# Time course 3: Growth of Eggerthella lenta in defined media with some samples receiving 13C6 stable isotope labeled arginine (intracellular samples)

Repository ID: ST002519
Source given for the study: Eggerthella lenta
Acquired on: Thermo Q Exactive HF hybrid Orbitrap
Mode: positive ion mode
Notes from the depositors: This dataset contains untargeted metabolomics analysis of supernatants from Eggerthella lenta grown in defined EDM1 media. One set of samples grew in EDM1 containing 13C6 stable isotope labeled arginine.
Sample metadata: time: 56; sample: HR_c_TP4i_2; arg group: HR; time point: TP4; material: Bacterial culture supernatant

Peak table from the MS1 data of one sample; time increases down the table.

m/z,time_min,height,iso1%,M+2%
212.2014,2.47,4.8e4,-,-
394.3529,2.47,4.6e4,-,-
136.1124,2.47,4.2e4,-,-
125.0905,2.48,4.4e4,-,-
184.2062,2.49,8.8e4,-,-
141.9897,2.49,6.2e4,-,-
285.2903,2.50,2.4e5,23,-
144.9756,2.50,8.9e4,-,-
196.1871,2.50,7.0e4,-,-
183.0016,2.50,5.9e4,-,-
316.3213,2.51,2.2e5,22,-
214.1803,2.51,6.3e4,-,-
248.8631,2.51,5.9e4,-,-
272.9028,2.51,4.7e4,-,-
271.2748,2.52,3.0e5,16,-
152.1072,2.52,4.7e4,-,-
127.0868,2.52,4.3e4,-,-
184.9894,2.53,1.1e5,-,-
302.2695,2.53,4.5e4,-,-
146.9875,2.54,4.4e4,-,-
117.9597,2.54,4.1e4,-,-
145.1701,2.55,4.6e4,-,-
268.1396,2.55,4.5e4,-,-
121.9663,2.56,5.7e5,-,-
246.2430,2.56,8.9e4,-,-
228.2684,2.56,7.6e4,-,-
182.9687,2.56,4.9e4,-,-
183.0289,2.56,4.1e4,-,-
176.1438,2.56,4.0e4,-,-
164.0742,2.57,6.4e4,-,-
214.0462,2.57,4.8e4,-,-
141.9280,2.57,7.2e4,-,-
198.1769,2.58,2.9e5,-,-
214.0320,2.58,2.8e5,-,-
196.1615,2.58,2.7e5,-,-
141.9535,2.58,2.1e5,-,-
196.1558,2.58,1.0e5,-,-
99.0138,2.58,8.1e4,-,-
77.9989,2.58,5.8e4,-,-
401.2622,2.58,4.9e4,-,-
385.3794,2.59,9.1e4,-,-
272.2951,2.60,4.5e5,19,-
223.0544,2.60,4.6e4,-,-
210.1850,2.60,4.6e4,-,-
214.0515,2.62,7.1e4,-,-
301.2853,2.62,4.1e5,19,-
212.1187,2.62,1.9e5,-,-
126.0915,2.62,7.7e4,-,-
182.9730,2.62,7.5e4,-,-
93.0465,2.62,5.5e4,-,-
182.1539,2.62,5.3e4,-,-
170.1542,2.62,4.8e4,-,-
159.1494,2.62,4.0e4,-,-
176.9597,2.62,3.9e4,-,-
258.8861,2.63,4.4e4,-,-
104.9591,2.63,4.0e4,-,-
178.0355,2.65,4.1e4,-,-
179.0642,2.67,4.0e4,-,-
160.9646,2.68,4.2e5,-,-
201.9914,2.68,3.1e5,-,-
333.9313,2.68,1.0e5,-,-
215.1052,2.68,9.5e4,-,-
197.1684,2.68,9.2e4,-,-
348.3110,2.68,6.9e4,-,-
140.9668,2.68,5.7e4,-,-
159.0268,2.68,5.3e4,-,-
214.1803,2.68,5.2e4,-,-
116.9745,2.68,4.5e4,-,-
146.0966,2.68,4.1e4,-,-
214.1156,2.69,1.2e5,-,-
292.9044,2.69,1.0e5,-,-
196.1873,2.69,7.3e4,-,-
141.9691,2.69,6.6e4,-,-
183.0009,2.69,6.2e4,-,-
327.3371,2.69,5.9e4,-,-
183.0316,2.69,5.9e4,-,-
182.9681,2.69,5.1e4,-,-
213.9741,2.69,4.3e4,-,-
335.9314,2.70,7.6e4,-,-
178.9750,2.70,5.8e4,-,-
214.2046,2.70,5.7e4,-,-
197.9800,2.70,4.4e4,-,-
194.9804,2.71,4.5e4,-,-
214.0414,2.71,4.4e4,-,-
72.9373,2.72,6.5e5,-,-
200.2372,2.72,2.0e5,15,-
438.8349,2.72,1.9e5,-,-
141.9898,2.72,7.1e4,-,-
294.9050,2.72,6.8e4,-,-
440.8351,2.72,6.5e4,-,-
538.7597,2.72,5.4e4,-,-
140.9667,2.72,5.0e4,-,-
410.8396,2.72,4.8e4,-,-
141.9997,2.72,4.7e4,-,-
308.0957,2.72,4.1e4,-,-
64.0160,2.72,3.9e4,-,-
198.1769,2.72,2.6e5,-,-
197.1668,2.72,9.4e4,-,-
219.0483,2.72,5.7e4,-,-
196.1172,2.72,5.5e4,-,-
438.3793,2.72,4.4e4,-,-
357.3479,2.74,2.7e5,28,-
157.1701,2.74,6.7e4,-,-
77.9989,2.74,4.0e4,-,-
182.1906,2.76,1.8e5,-,-
214.1124,2.76,1.7e5,-,-
196.1836,2.76,9.5e4,-,-
214.0521,2.76,7.4e4,-,-
163.1231,2.76,5.5e4,-,-
97.9727,2.76,5.0e4,-,-
214.0345,2.78,2.3e5,-,-
272.1858,2.78,9.6e4,-,-
217.0980,2.78,6.0e4,-,-
214.9727,2.78,1.3e5,-,-
213.2125,2.78,1.3e5,-,-
196.1615,2.79,2.2e5,-,-
99.0136,2.79,5.1e4,-,-
177.9800,2.79,4.5e4,-,-
244.1911,2.79,3.9e4,-,-
198.1959,2.80,8.3e4,-,-
214.2096,2.80,4.6e4,-,-
196.1561,2.82,9.6e4,-,-
299.3061,2.83,5.9e5,17,-
146.1178,2.83,1.3e5,-,-
196.2211,2.83,8.2e4,-,-
183.0315,2.83,6.2e4,-,-
99.0135,2.83,5.0e4,-,-
143.1543,2.83,4.3e4,-,-
214.1123,2.84,1.7e5,-,-
214.0638,2.84,9.7e4,-,-
197.1681,2.84,9.3e4,-,-
198.1769,2.85,2.7e5,-,-
182.9760,2.85,1.7e5,-,-
230.2477,2.85,6.3e4,-,-
231.1029,2.85,5.0e4,-,-
340.2600,2.85,4.9e4,-,-
431.8239,2.85,4.9e4,-,-
110.5219,2.85,4.8e4,-,-
233.1218,2.85,4.2e4,-,-
74.0940,2.86,9.6e4,-,-
99.9692,2.86,4.8e4,-,-
214.1090,2.87,2.7e5,-,-
214.0670,2.87,1.5e5,-,-
196.1868,2.87,5.9e4,-,-
182.9416,2.88,4.4e4,-,-
136.1123,2.90,1.0e5,-,-
214.1122,2.91,2.2e5,-,-
214.0604,2.91,8.6e4,-,-
141.9277,2.91,7.8e4,-,-
196.1199,2.91,7.5e4,-,-
99.0138,2.91,6.2e4,-,-
182.9395,2.91,5.8e4,-,-
213.9747,2.91,5.3e4,-,-
209.9459,2.91,4.9e4,-,-
178.0354,2.91,4.0e4,-,-
72.9373,2.92,6.0e5,-,-
214.0313,2.92,3.3e5,-,-
218.2121,2.92,1.4e5,-,-
237.2325,2.92,5.3e4,-,-
196.1894,2.92,5.1e4,-,-
214.1398,2.92,4.4e4,-,-
196.1802,2.93,2.3e5,-,-
144.9866,2.93,1.4e5,-,-
371.3160,2.93,4.2e4,-,-
214.1193,2.95,1.3e5,-,-
183.9851,2.95,1.2e5,-,-
74.0940,2.95,7.7e4,-,-
76.0394,2.95,5.6e4,-,-
464.7232,2.95,5.0e4,-,-
152.0475,2.95,4.8e4,-,-
181.1700,2.95,4.1e4,-,-
116.1435,2.96,1.2e5,-,-
170.0966,2.96,1.1e5,-,-
405.8244,2.96,6.4e4,-,-
277.8604,2.96,6.1e4,-,-
156.1386,2.96,5.3e4,-,-
196.2180,2.96,5.0e4,-,-
117.9596,2.96,4.9e4,-,-
432.8228,2.96,4.6e4,-,-
227.2197,2.96,4.5e4,-,-
140.9960,2.97,6.4e5,-,-
214.1454,2.97,2.6e5,-,-
214.1227,2.97,1.2e5,-,-
99.9691,2.97,5.4e4,-,-
246.2429,2.97,5.3e4,-,-
210.1849,2.97,5.0e4,-,-
404.8166,2.97,4.8e4,-,-
233.1218,2.97,4.5e4,-,-
460.2701,2.97,4.4e4,-,-
198.1769,2.98,2.5e5,-,-
180.1382,2.98,4.5e4,-,-
182.9776,2.99,1.4e5,-,-
214.0672,3.00,1.4e5,-,-
318.2640,3.01,5.4e4,-,-
141.9529,3.02,1.6e5,-,-
208.1699,3.02,4.6e4,-,-
198.1769,3.03,2.5e5,-,-
213.2080,3.03,6.6e4,-,-
176.1438,3.03,5.0e4,-,-
183.0322,3.03,4.9e4,-,-
